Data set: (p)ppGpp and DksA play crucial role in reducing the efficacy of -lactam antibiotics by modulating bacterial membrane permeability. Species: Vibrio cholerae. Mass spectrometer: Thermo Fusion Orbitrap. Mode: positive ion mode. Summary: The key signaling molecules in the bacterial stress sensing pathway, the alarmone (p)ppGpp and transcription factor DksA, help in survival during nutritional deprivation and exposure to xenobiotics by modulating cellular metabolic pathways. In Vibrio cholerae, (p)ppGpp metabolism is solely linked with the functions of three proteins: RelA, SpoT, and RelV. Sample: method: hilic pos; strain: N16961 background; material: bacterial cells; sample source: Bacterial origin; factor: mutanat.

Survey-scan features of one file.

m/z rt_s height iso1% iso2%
828.419 66 5.6e5 51 -
605.402 66 5.5e5 - -
281.138 66 5.4e5 - -
437.194 66 4.3e5 - -
649.429 66 4.1e5 36 -
397.200 66 3.4e5 - -
295.118 66 3.4e5 - -
693.455 66 3.3e5 - -
518.311 66 3.3e5 - -
773.493 66 2.9e5 - -
398.241 66 2.7e5 19 -
489.319 66 2.6e5 - -
445.293 66 2.2e5 - -
501.284 66 2.2e5 - -
445.636 66 2.2e5 81 -
135.080 66 1.8e5 - -
499.269 66 1.8e5 - -
596.597 66 1.7e5 44 -
809.565 66 1.6e5 - -
353.196 66 1.5e5 - -
664.491 66 1.3e5 - -
363.310 66 1.3e5 - -
291.194 66 1.1e5 - -
319.284 66 1.0e5 - -
401.267 66 1.0e5 - -
300.290 66 1.0e5 - -
361.237 66 8.0e4 - -
453.167 68 1.4e7 28 6
867.371 68 2.4e6 52 -
716.552 68 9.0e5 40 -
421.317 68 7.8e5 28 6
556.442 68 6.8e5 33 -
472.363 68 6.7e5 26 -
760.578 68 5.6e5 39 -
600.468 68 5.1e5 - -
298.274 68 4.3e5 - -
644.494 68 4.0e5 - -
804.604 68 3.8e5 - -
449.349 68 3.1e5 35 -
688.520 68 2.9e5 - -
272.258 68 2.7e5 - -
517.280 68 2.6e5 - -
732.547 68 1.9e5 - -
848.630 68 1.9e5 - -
737.481 68 1.8e5 - -
667.950 68 1.8e5 65 -
577.371 68 1.7e5 - -
391.222 68 1.6e5 - -
395.367 68 1.5e5 - -
781.508 68 1.3e5 - -
621.397 68 1.3e5 - -
776.573 68 1.3e5 - -
393.186 68 1.2e5 - -
526.410 68 1.1e5 - -
599.390 68 1.1e5 - -
534.306 68 9.5e4 - -
555.235 68 8.8e4 - -
473.265 70 5.1e6 27 4
460.269 70 1.3e6 30 -
526.361 70 3.9e5 54 -
316.285 70 1.7e5 - -
477.359 70 1.7e5 38 -
455.345 70 1.6e5 - -
448.233 70 1.5e5 - -
543.400 70 1.4e5 - -
351.243 70 8.5e4 73 -
725.520 70 8.5e4 - -
467.277 72 3.9e5 - -
511.303 72 2.2e5 - -
311.258 72 1.7e5 - -
469.162 72 1.5e5 - -
447.201 72 1.2e5 - -
313.274 72 9.3e4 - -
429.191 72 9.1e4 - -
747.534 72 8.1e4 - -
384.772 73 7.6e5 46 -
485.287 73 5.4e5 23 -
483.272 73 2.7e5 - -
465.261 73 1.5e5 - -
846.532 73 1.5e5 - -
485.157 73 8.8e4 - -
316.212 75 9.9e5 - -
529.385 75 2.8e5 - -
748.512 75 1.3e5 42 -
290.269 79 1.7e6 16 -
485.359 79 6.9e5 30 -
243.183 79 5.8e5 30 -
744.554 79 3.3e5 61 10
730.538 79 2.9e5 40 -
272.259 79 9.6e4 - -
619.746 79 9.2e4 85 -
351.249 79 9.1e4 - -
304.300 80 1.6e8 22 2
332.331 80 1.1e8 25 3
274.274 80 3.0e7 17 1
690.507 80 2.4e7 42 8
330.337 80 2.3e7 21 -
688.491 80 1.9e7 40 -
302.306 80 1.7e7 20 -
716.522 80 1.2e7 41 7
358.368 80 1.2e7 24 12
662.475 80 5.2e6 42 -
664.491 80 4.1e6 38 10
356.352 80 2.8e6 24 -
452.277 80 2.2e6 24 -
480.308 80 2.0e6 26 4
399.358 80 1.5e6 24 -
427.389 80 1.2e6 26 -
318.300 80 1.2e6 19 7
660.460 80 1.0e6 43 -
286.310 80 9.8e5 21 -
284.331 80 9.1e5 15 -
374.363 80 8.7e5 23 -
258.279 80 8.1e5 13 -
346.332 80 7.6e5 24 -
256.300 80 5.7e5 19 -
318.316 80 5.6e5 - -
402.394 80 5.5e5 - -
706.502 80 4.6e5 44 -
636.460 80 4.5e5 28 -
314.342 80 4.2e5 - -
704.486 80 4.0e5 37 -
634.444 80 4.0e5 45 -
346.347 80 3.9e5 - -
371.327 80 3.1e5 - -
678.471 80 2.8e5 41 -
732.518 80 2.8e5 43 -
364.261 80 2.6e5 - -
244.264 80 2.3e5 - -
343.296 80 2.2e5 - -
288.290 80 2.1e5 - -
242.284 80 2.0e5 - -
335.254 80 1.9e5 - -
426.261 80 1.9e5 - -
342.373 80 1.6e5 - -
525.353 80 1.6e5 60 -
326.378 80 1.6e5 - -
400.379 80 1.5e5 - -
702.507 80 1.5e5 64 -
372.244 80 1.5e5 - -
680.487 80 1.5e5 24 -
645.938 80 1.4e5 - -
676.491 80 1.3e5 51 -
316.321 80 1.2e5 - -
704.523 80 1.1e5 42 -
431.295 80 1.1e5 - -
306.264 80 1.0e5 - -
346.223 80 1.0e5 - -
604.527 80 9.8e4 - -
787.527 80 9.7e4 - -
290.284 80 9.6e4 - -
703.453 80 9.2e4 - -
521.335 80 9.1e4 - -
362.759 80 8.1e4 - -
454.293 82 3.5e6 23 3
246.243 82 1.4e6 15 -
230.248 82 1.2e6 12 -
728.463 82 5.2e5 41 8
726.447 82 3.8e5 43 -
754.478 82 2.1e5 50 -
482.324 82 1.7e5 26 -
679.552 82 1.4e5 50 -
700.431 82 1.1e5 45 -
214.253 82 1.1e5 - -
492.249 82 1.1e5 - -
504.348 82 1.0e5 61 -
186.222 82 9.3e4 - -
228.269 82 9.1e4 - -
738.528 84 2.8e5 - -
288.253 84 2.6e5 15 -
764.544 84 1.4e5 - -
736.512 84 1.0e5 - -
707.584 84 9.5e4 - -
340.260 86 1.3e6 21 2
453.344 86 8.7e5 28 -
566.428 86 4.3e5 31 5
378.215 86 2.8e5 21 8
491.299 86 2.3e5 24 -
398.313 86 1.9e5 19 -
604.383 86 1.0e5 - -
470.370 86 8.4e4 24 -
227.175 87 1.4e6 13 -
285.229 87 4.5e5 16 -
265.131 87 3.3e5 13 7
298.097 87 2.1e5 12 -
393.286 89 2.7e6 22 -
414.215 89 5.5e5 - -
434.313 89 2.8e5 26 -
421.317 89 1.1e5 28 -
218.212 91 7.6e5 13 1
136.940 91 1.4e5 - -
123.055 93 3.2e6 6 -
112.896 93 1.7e5 - -
702.447 96 9.5e4 - -
692.523 96 8.2e4 - -
79.021 102 4.4e5 2 5
754.926 102 1.0e5 - -
311.099 102 1.0e5 12 -
304.300 105 2.4e6 23 3
332.331 105 1.4e6 24 3
731.999 114 2.6e5 7 -
735.993 114 2.6e5 6 -
730.002 116 1.3e5 - -
733.996 119 3.2e5 6 -
737.990 119 1.5e5 - -
432.238 123 3.1e5 26 -
415.212 123 1.9e5 26 -
332.331 125 7.6e5 24 3
454.293 128 1.2e5 25 -
304.300 130 1.0e6 21 3
376.259 132 2.5e5 24 -
432.238 132 2.0e5 25 -
415.212 132 1.4e5 - -
658.067 141 1.1e5 - -
391.054 142 2.0e5 - -
395.048 142 9.9e4 - -
609.058 142 8.1e4 - -
553.059 144 3.5e5 - -
716.061 144 2.6e5 - -
555.056 144 1.9e5 - -
136.062 144 1.8e5 - -
874.074 144 1.7e5 - -
556.054 144 1.3e5 36 23
503.051 144 8.1e4 - -
499.057 146 2.1e5 14 76
446.054 146 2.1e5 20 -
393.051 146 1.9e5 - -
605.064 146 1.4e5 54 93
552.060 148 3.8e5 - -
336.053 148 3.2e5 - -
721.055 148 2.9e5 - -
713.067 149 4.6e6 8 79
711.070 149 4.0e6 9 -
717.061 149 2.1e6 6 42
554.057 149 3.3e5 - -
179.041 149 2.6e5 - -
342.044 149 2.2e5 - -
550.063 149 1.7e5 - -
873.075 149 1.4e5 - -
872.076 149 1.3e5 - -
875.072 149 1.3e5 87 47
871.078 149 9.3e4 - -
709.073 151 2.0e6 8 -
338.050 151 6.4e5 - -
285.047 151 5.7e5 - -
340.047 151 5.3e5 - -
707.076 151 4.7e5 - -
287.044 151 3.7e5 - -
283.050 151 3.7e5 - -
177.044 151 2.8e5 - -
551.062 151 2.5e5 - -
444.057 151 1.8e5 - -
497.060 151 1.6e5 - -
448.051 151 1.4e5 11 40
289.041 151 1.2e5 - -
660.064 151 1.0e5 - -
181.038 151 9.1e4 - -
232.044 151 8.6e4 - -
376.260 156 2.7e5 21 -
124.039 160 3.6e6 7 -
326.110 160 8.3e5 12 1
137.046 161 5.6e6 5 -
273.084 161 1.8e5 - -
754.926 161 1.1e5 - -
756.923 161 9.3e4 - -
752.929 161 8.5e4 - -
175.002 163 7.7e5 5 8
159.028 163 1.1e5 - -
404.143 163 1.1e5 - -
268.104 165 3.2e6 11 1
364.065 165 2.0e5 12 -
166.072 167 9.7e4 6 -
331.125 167 9.6e4 - -
415.212 170 1.0e6 27 -
473.265 170 8.6e5 28 -
376.260 170 4.8e5 22 -
393.286 172 2.6e6 23 3
432.238 172 1.8e6 27 -
453.168 172 5.0e5 30 -
434.313 172 3.3e5 25 -
414.215 172 2.2e5 20 -
246.206 172 2.0e5 14 -
460.269 172 1.7e5 - -
421.317 172 1.1e5 23 -
143.118 172 8.9e4 10 -
449.349 172 8.9e4 - -
221.170 176 3.2e5 23 -
230.248 176 1.4e5 15 -
441.332 176 1.1e5 25 -
74.097 176 9.6e4 - -
276.108 177 6.5e5 12 -
314.064 177 4.8e5 13 6
298.090 177 8.2e4 - -
387.151 179 1.4e5 14 -
334.161 179 9.0e4 13 -
223.094 183 3.8e6 9 -
224.091 183 8.9e4 11 -
302.196 186 7.5e6 16 1
220.118 186 5.3e5 9 -
258.170 186 1.7e5 13 -
150.007 188 4.3e5 - -
112.051 190 5.0e6 4 -
393.286 192 1.7e6 22 2
376.259 192 3.3e5 23 -
414.215 192 2.5e5 21 12
434.313 192 1.7e5 24 -
174.185 192 1.1e5 - -
244.227 192 9.4e4 - -
421.317 192 8.8e4 - -
202.180 199 1.1e7 11 1
139.050 199 9.3e5 6 -
380.131 199 1.1e5 13 -
246.243 202 8.3e4 14 -
220.118 206 1.8e5 11 -
307.044 211 6.0e5 - -
137.046 211 4.1e5 6 -
269.088 213 2.7e5 - -
152.057 225 2.5e6 6 -
190.013 227 1.3e6 - -
174.039 227 1.3e5 7 -
227.968 227 8.8e4 9 -
302.196 229 2.8e6 16 1
341.062 230 1.3e5 - -
303.106 230 1.0e5 - -
191.016 232 8.1e4 - -
192.011 234 1.1e5 - -
251.185 239 8.1e4 - -
139.050 246 8.7e5 7 -
112.051 250 9.0e4 - -
244.093 255 8.4e4 12 -
150.113 264 2.9e5 7 -
112.896 266 2.8e5 - -
114.893 266 9.5e4 - -
233.175 273 2.1e5 - -
166.086 275 5.3e5 11 -
120.081 275 1.4e5 9 -
175.090 280 8.3e4 10 -
132.102 285 7.5e5 8 -
86.097 285 1.5e5 7 -
194.946 289 1.8e5 4 15
284.099 294 1.1e6 12 -
322.055 294 9.0e5 10 7
152.057 294 2.9e5 - -
136.062 294 1.3e5 7 -
306.081 294 8.1e4 - -
227.043 296 9.0e4 - -
316.309 307 2.7e5 37 -
631.611 307 1.2e5 36 -
143.118 312 2.9e5 9 -
118.086 314 1.4e6 6 1
241.204 314 4.1e5 29 -
156.042 314 1.6e5 5 7
176.139 314 1.3e5 10 -
159.113 314 1.3e5 - -
141.102 314 8.2e4 - -
150.058 316 2.3e5 6 -
186.160 316 9.6e4 - -
158.154 317 1.3e6 11 -
479.187 317 1.1e5 19 -
300.278 319 1.4e5 36 -
239.106 326 8.2e4 7 -
185.165 328 2.0e5 13 -
72.081 330 1.5e5 5 -
129.102 332 1.1e5 8 -
182.081 333 2.0e5 11 -
272.247 333 9.9e4 38 -
116.071 337 7.9e5 6 -
258.170 337 3.2e5 14 -
247.058 337 2.2e5 - -
159.113 337 1.5e5 - -
175.144 337 1.1e5 - -
228.171 342 1.1e5 14 -
174.160 342 9.1e4 - -
140.002 344 2.4e5 5 -
181.028 344 2.1e5 7 -
203.223 344 1.7e5 12 -
215.223 344 1.0e5 - -
136.940 349 3.0e5 2 -
236.149 349 1.1e5 10 -
259.092 355 9.6e4 - -
810.133 357 4.1e5 26 7
786.164 357 1.2e5 29 -
161.092 357 1.0e5 - -
143.082 357 9.1e4 - -
768.122 358 3.5e5 26 -
261.145 358 2.2e5 12 -
355.011 358 8.4e4 - -
680.110 360 2.7e5 22 -
718.066 360 1.2e5 - -
470.047 360 1.1e5 16 -
104.107 362 3.6e5 6 -
276.108 362 8.4e4 - -
560.079 364 2.1e6 16 4
608.089 364 6.8e5 - -
598.035 364 4.8e5 15 5
646.045 364 3.1e5 20 -
206.102 364 3.0e5 - -
90.055 364 2.6e5 - -
223.972 364 2.2e5 - -
719.309 364 1.9e5 34 8
